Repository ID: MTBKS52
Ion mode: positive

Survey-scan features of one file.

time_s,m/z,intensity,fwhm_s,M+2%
833,795.550,1.1e1,8,-
834,115.967,2.6e1,27,-
834,101.073,1.7e1,14,-
834,117.957,1.3e1,5,-
834,747.580,5.1e0,5,-
834,108.958,5.1e0,4,-
834,101.511,1.3e1,7,-
834,180.964,4.1e0,3,-
835,245.879,2.0e1,4,-
835,113.969,1.9e1,6,-
835,385.309,5.1e0,4,-
835,256.925,1.5e1,4,-
835,140.464,5.1e0,6,-
836,223.994,2.8e1,6,-
836,207.020,9.1e0,4,-
836,111.326,3.0e0,5,-
836,331.274,3.0e0,4,-
837,531.388,6.1e0,4,-
837,178.998,1.3e1,3,-
837,138.978,1.2e1,2,-
837,101.506,9.3e0,4,-
838,663.460,1.1e1,6,-
838,751.515,1.0e1,4,-
838,240.895,6.1e0,3,-
838,167.990,4.1e0,5,-
838,100.962,6.1e0,7,-
839,130.966,6.1e0,9,-
839,652.652,3.0e0,4,-
839,137.968,1.3e1,6,-
839,110.520,5.1e0,4,-
840,178.990,8.8e0,5,-
840,124.961,7.1e0,7,-
840,141.956,2.6e1,5,-
840,165.986,1.5e1,4,-
840,101.075,1.5e1,3,-
840,161.977,7.4e0,2,-
840,108.967,5.1e0,5,-
841,223.991,3.7e1,7,-
841,284.916,2.1e1,5,-
842,145.961,2.0e1,5,-
842,140.470,4.1e0,5,-
842,241.889,2.7e1,6,-
843,115.971,2.2e1,4,-
843,337.267,1.1e1,3,-
843,746.588,1.0e1,4,-
843,112.519,3.7e1,77,-
843,138.983,1.1e1,6,-
844,113.965,1.9e1,16,-
844,117.963,1.3e1,4,-
844,146.987,7.0e0,9,-
844,422.367,6.1e0,5,-
844,223.993,3.6e1,6,-
844,128.954,1.3e1,4,-
844,100.960,7.1e0,4,-
845,141.959,2.9e1,8,-
845,102.087,4.1e0,5,-
846,144.985,1.8e1,10,-
846,187.994,6.1e0,4,-
846,377.333,1.1e1,3,-
846,614.464,8.1e0,4,-
847,102.130,1.2e1,4,-
847,285.914,9.1e0,2,-
847,290.620,8.1e0,4,-
847,580.588,6.1e0,4,-
847,113.017,3.4e1,16,-
847,115.968,2.9e1,5,-
847,142.992,2.3e1,13,-
848,140.998,3.9e1,3,-
848,311.264,2.1e1,5,-
848,113.519,6.1e0,5,-
849,110.020,2.8e1,16,-
849,313.913,1.3e1,6,-
849,702.545,1.0e1,6,-
849,111.932,5.1e0,5,-
850,114.019,1.3e1,8,-
850,109.520,7.1e0,12,-
850,102.508,5.1e0,6,-
851,247.882,7.1e0,4,-
851,338.364,3.2e0,4,-
852,138.979,1.6e1,5,-
852,101.011,1.2e1,7,-
852,273.164,6.3e0,3,-
852,140.465,4.1e0,7,-
853,505.250,1.9e1,5,-
853,746.554,8.1e0,5,-
853,101.068,2.8e1,2,-
853,570.466,1.5e1,6,-
853,478.448,9.1e0,4,-
853,125.969,8.1e0,7,-
853,578.193,6.1e0,3,-
853,270.601,4.1e0,6,-
854,223.992,3.0e1,2,-
854,115.967,2.5e1,13,-
854,160.990,5.1e0,4,-
854,101.509,1.6e1,8,-
854,112.967,8.1e0,6,-
855,311.256,2.5e1,7,-
855,658.513,1.1e1,3,-
855,183.965,9.1e0,5,-
855,100.961,7.1e0,9,-
